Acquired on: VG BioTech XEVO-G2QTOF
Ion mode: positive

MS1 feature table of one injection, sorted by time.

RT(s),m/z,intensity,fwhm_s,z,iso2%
321,651.196,1.2e3,3,-,-
321,202.117,6.5e2,2,-,-
321,565.204,5.4e2,1,-,-
321,494.180,9.5e2,1,-,-
321,555.240,5.0e2,1,-,-
321,613.255,4.9e2,1,-,-
321,529.216,4.3e2,1,-,-
321,719.328,1.1e3,2,1,-
321,276.625,7.9e2,2,-,-
321,701.314,5.8e2,2,-,-
321,471.280,5.4e2,2,-,-
321,255.209,4.9e2,1,-,-
321,307.170,7.8e2,3,-,-
321,158.961,5.5e2,6,-,-
321,431.213,4.6e2,1,1,-
321,435.255,8.5e2,3,-,-
321,125.058,8.0e2,1,-,-
321,1021.377,6.6e2,0,-,-
321,484.196,6.5e2,1,-,-
321,644.217,5.6e2,1,-,-
321,424.293,4.6e2,1,-,-
321,125.061,4.3e2,1,-,-
321,632.260,4.3e2,1,-,-
322,674.218,1.0e3,1,-,-
322,471.273,6.0e2,1,-,-
322,255.213,4.6e2,2,-,-
322,689.363,4.6e2,1,-,-
322,707.362,1.0e3,3,-,-
322,307.175,5.5e2,2,-,-
322,593.157,7.4e2,1,-,-
322,423.289,1.4e3,3,-,-
322,761.262,9.3e2,3,-,-
322,157.122,4.4e2,1,-,-
322,631.298,5.5e2,1,-,-
322,708.362,4.3e2,3,-,-
322,662.228,1.1e3,2,-,-
322,484.206,9.0e2,1,-,-
322,854.436,9.0e2,2,-,-
322,554.256,4.3e2,1,-,-
323,707.373,9.3e2,1,1,-
323,442.304,8.4e2,2,-,-
323,111.020,5.7e2,2,-,-
323,424.287,5.1e2,1,-,-
323,543.187,8.6e2,1,-,-
323,650.214,5.0e2,1,-,-
323,854.455,5.6e2,2,-,-
323,405.279,6.3e2,3,-,-
323,484.196,5.2e2,1,-,-
323,719.338,4.6e2,1,1,-
323,424.298,6.0e2,1,-,-
323,494.199,5.5e2,1,-,-
323,181.087,5.2e2,2,-,-
323,459.307,7.4e2,2,-,-
323,662.243,7.2e2,1,-,-
323,495.190,4.3e2,1,-,-
324,593.176,1.4e3,1,-,-
324,639.201,9.4e2,1,1,18
324,594.170,6.5e2,3,-,-
324,513.206,6.4e2,3,-,-
324,496.206,5.0e2,1,-,-
324,639.192,1.3e3,2,1,-
324,499.192,7.5e2,1,-,-
324,513.223,7.4e2,2,-,-
324,607.161,7.3e2,1,-,-
324,1314.381,5.0e2,2,1,-
324,495.199,9.3e2,3,-,-
324,692.247,4.2e2,1,-,-
325,169.086,9.5e2,4,-,-
325,692.229,8.0e2,3,-,-
325,185.153,7.4e2,3,-,-
325,583.220,8.5e2,1,1,-
325,583.227,7.1e2,3,1,-
325,1171.349,5.3e2,1,-,-
325,1315.392,5.0e2,2,-,-
325,491.167,4.6e2,3,1,-
325,628.161,6.1e2,1,-,-
325,1290.337,5.0e2,2,-,-
325,1252.308,7.1e2,1,-,-
325,513.217,6.6e2,1,-,-
325,341.148,6.1e2,2,-,-
325,1171.381,5.0e2,1,-,-
325,609.158,4.3e2,1,-,-
325,1314.360,5.0e2,3,-,-
325,495.212,4.6e2,1,-,-
325,1155.356,4.3e2,2,-,-
326,678.259,5.7e2,1,-,-
326,500.197,4.9e2,3,-,-
326,583.220,7.6e2,2,-,-
326,1155.379,4.5e2,3,-,-
326,1133.337,5.3e2,2,1,-
326,1054.377,1.3e3,4,-,-
326,1154.335,8.4e2,2,-,-
326,1071.404,8.6e2,1,-,-
326,1134.347,5.3e2,1,-,-
326,628.169,7.9e2,1,-,-
327,530.203,7.0e2,2,-,-
327,1154.344,1.0e3,4,-,-
327,565.220,4.8e2,1,-,-
327,569.223,5.3e2,4,-,-
327,155.107,4.6e2,3,-,-
327,1133.317,6.2e2,2,1,-
327,678.260,4.4e2,1,-,-
327,568.210,1.2e3,1,-,-
327,1072.385,8.0e2,4,-,-
327,1154.373,6.0e2,4,-,-
327,293.210,6.0e2,1,-,-
327,481.186,5.5e2,1,1,-
327,1055.367,5.0e2,1,1,-
327,1133.354,4.9e2,1,-,-
327,127.038,4.2e2,1,-,-
327,1290.339,6.8e2,2,-,-
328,499.196,1.4e3,6,-,-
328,491.178,4.8e2,2,-,-
328,1290.323,4.6e2,1,-,-
328,249.149,1.0e3,3,1,-
328,509.273,8.7e2,3,-,-
328,609.147,4.3e2,3,-,-
328,1071.383,1.3e3,4,-,-
328,466.265,7.6e2,2,-,-
328,137.132,1.3e3,2,-,-
328,628.165,7.9e2,1,-,-
328,1171.358,1.1e3,5,1,-
328,628.157,7.8e2,2,-,-
328,1154.366,7.3e2,1,-,-
328,586.229,9.1e2,7,-,-
328,1133.338,6.7e2,1,-,-
328,181.086,1.1e3,9,-,-
328,275.201,5.4e2,1,-,-
328,466.256,4.6e2,2,-,-
329,667.191,1.3e3,6,1,-
329,530.199,6.9e2,3,-,-
329,565.218,4.7e2,1,-,-
329,608.153,1.0e3,4,-,-
329,494.296,9.3e2,3,1,-
329,690.235,5.6e2,2,-,-
329,265.180,4.7e2,1,-,-
329,630.277,5.8e2,4,-,-
329,854.427,4.3e2,1,-,-
330,676.230,9.4e2,1,-,-
330,295.102,5.4e2,2,-,-
330,499.201,1.2e3,2,-,-
330,676.218,5.4e2,1,-,-
330,493.187,1.4e3,3,-,-
330,676.239,1.0e3,1,-,-
330,513.209,5.6e2,2,-,-
330,609.161,5.5e2,2,-,-
330,1290.332,5.2e2,1,-,-
330,1071.389,1.1e3,2,-,-
330,1251.359,5.4e2,1,-,-
330,609.152,4.7e2,3,-,-
330,509.282,4.6e2,1,-,-
330,500.196,4.2e2,1,-,-
330,494.184,4.5e2,1,-,-
331,1133.314,4.4e2,2,-,-
331,512.194,1.4e3,0,-,-
331,586.233,7.1e2,1,-,-
331,249.186,1.3e3,3,-,-
331,547.201,1.0e3,1,1,-
331,525.262,5.8e2,1,-,-
331,530.203,4.6e2,4,-,-
331,667.183,7.4e2,1,-,-
331,644.250,5.8e2,2,-,-
332,1290.346,5.2e2,3,-,-
332,608.153,7.6e2,1,-,-
332,1153.370,9.0e2,1,-,-
332,495.199,4.8e2,2,-,-
332,667.195,6.7e2,1,1,-
332,1171.366,5.3e2,2,-,-
332,512.206,5.0e2,1,-,-
332,499.197,8.8e2,2,-,-
332,763.133,4.8e2,2,-,-
332,1154.351,7.7e2,0,-,-
332,1251.300,6.7e2,1,-,-
333,1053.364,6.6e2,1,-,-
333,1171.349,5.0e2,2,-,-
333,1169.339,1.3e3,2,-,-
333,1170.360,1.1e3,1,-,-
333,1153.348,1.4e3,1,-,-
333,1250.345,6.4e2,2,-,-
333,667.185,5.3e2,1,-,-
334,763.140,5.6e2,1,-,-
334,1249.281,7.1e2,1,-,-
334,667.194,7.1e2,1,1,-
334,511.188,1.2e3,1,-,-
334,1152.372,8.0e2,1,-,-
334,692.240,4.3e2,2,-,-
334,139.112,5.2e2,2,-,-
334,526.271,5.0e2,3,-,-
335,568.218,5.9e2,1,-,-
335,1152.334,7.3e2,1,-,-
335,675.222,4.7e2,2,-,-
335,1295.815,6.6e2,1,-,-
335,690.218,4.4e2,2,-,-
335,627.167,7.4e2,3,-,-
335,971.615,5.7e2,1,-,-
335,1294.492,5.5e2,3,-,-
335,1294.519,5.4e2,1,-,-
335,1294.834,1.2e3,3,1,-
335,529.204,8.7e2,1,-,-
335,492.173,1.4e3,3,-,-
